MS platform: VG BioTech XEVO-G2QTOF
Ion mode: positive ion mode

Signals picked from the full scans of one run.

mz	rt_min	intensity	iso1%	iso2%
95.013	1.17	1.6e2	-	-
177.037	1.17	3.7e2	-	-
246.098	1.17	1.9e2	-	-
101.024	1.17	1.7e2	-	-
133.033	1.20	3.5e2	-	-
130.047	1.20	2.7e2	-	-
154.990	1.20	1.2e2	-	-
162.075	1.21	1.4e2	-	-
174.079	1.21	1.4e2	-	-
342.140	1.21	1.2e2	-	-
310.084	1.21	1.7e2	-	-
104.107	1.21	1.3e2	-	-
128.106	1.22	2.0e2	-	-
310.092	1.22	1.8e2	-	-
150.975	1.22	1.3e2	-	-
142.125	1.22	2.7e2	-	-
230.992	1.22	2.0e2	-	-
114.971	1.22	1.3e2	-	-
127.039	1.23	2.2e2	-	-
381.080	1.23	4.1e2	-	-
143.033	1.23	2.2e2	-	-
115.040	1.24	2.2e2	-	-
205.955	1.24	1.7e2	-	-
130.085	1.24	3.6e2	-	-
139.001	1.24	3.0e2	-	-
348.073	1.24	1.5e2	-	-
142.122	1.25	3.4e2	-	-
148.063	1.25	1.8e2	-	-
116.070	1.25	1.5e2	-	-
130.966	1.26	2.8e2	-	-
219.100	1.26	1.9e2	-	-
302.134	1.26	1.4e2	-	-
188.091	1.26	1.9e2	-	-
217.947	1.26	1.9e2	-	-
217.131	1.26	1.8e2	-	-
150.053	1.26	1.8e2	-	-
101.022	1.26	1.4e2	-	-
302.139	1.26	1.3e2	-	-
153.130	1.26	1.8e2	-	-
263.013	1.27	3.3e2	-	-
230.989	1.27	2.6e2	-	-
145.963	1.27	1.3e2	-	-
187.002	1.27	1.2e2	-	-
335.941	1.27	2.7e2	-	-
168.990	1.27	1.3e2	-	-
115.038	1.28	3.5e2	-	-
147.032	1.28	1.5e2	-	-
160.100	1.28	1.2e2	-	-
111.005	1.29	1.8e2	-	-
381.090	1.29	1.8e2	-	-
70.065	1.29	1.2e2	-	-
98.980	1.30	2.1e2	-	-
189.046	1.30	1.5e2	-	-
147.027	1.31	3.4e2	-	-
102.055	1.31	1.7e2	-	-
393.983	1.31	1.8e2	-	-
127.036	1.31	1.3e2	-	-
144.103	1.31	1.3e2	-	-
104.054	1.32	1.3e2	-	-
437.971	1.32	1.3e2	-	-
102.051	1.33	1.5e2	-	-
82.028	1.36	3.2e2	-	-
100.039	1.36	3.0e2	-	-
411.144	1.36	1.7e2	-	-
523.188	1.36	1.6e2	-	-
300.051	1.37	2.6e2	-	-
231.094	1.37	1.8e2	-	-
152.057	1.37	1.3e2	-	-
189.039	1.38	2.8e2	-	-
263.022	1.38	1.5e2	-	-
145.014	1.38	1.2e2	-	-
172.978	1.38	1.2e2	-	-
130.010	1.38	1.2e2	-	-
147.078	1.39	1.2e2	-	-
148.060	1.39	2.7e2	-	-
346.048	1.39	2.4e2	-	-
323.977	1.39	1.6e2	-	-
113.963	1.39	1.6e2	-	-
307.086	1.39	1.5e2	-	-
130.965	1.40	2.4e2	-	-
251.073	1.40	2.3e2	-	-
223.064	1.40	1.2e2	-	-
142.125	1.41	2.0e2	-	-
230.990	1.42	2.3e2	-	-
111.002	1.42	2.5e2	-	-
98.985	1.42	1.4e2	-	-
317.016	1.42	1.4e2	-	-
153.128	1.42	1.4e2	-	-
111.009	1.45	3.7e2	-	-
233.061	1.45	3.6e2	-	-
347.143	1.45	2.5e2	-	-
437.990	1.45	1.3e2	-	-
230.987	1.45	3.3e2	-	-
162.075	1.46	2.0e2	-	-
233.982	1.46	1.7e2	-	-
130.966	1.46	3.0e2	-	-
182.983	1.46	1.4e2	-	-
335.939	1.47	2.8e2	-	-
277.035	1.48	2.3e2	-	-
115.039	1.48	1.7e2	-	-
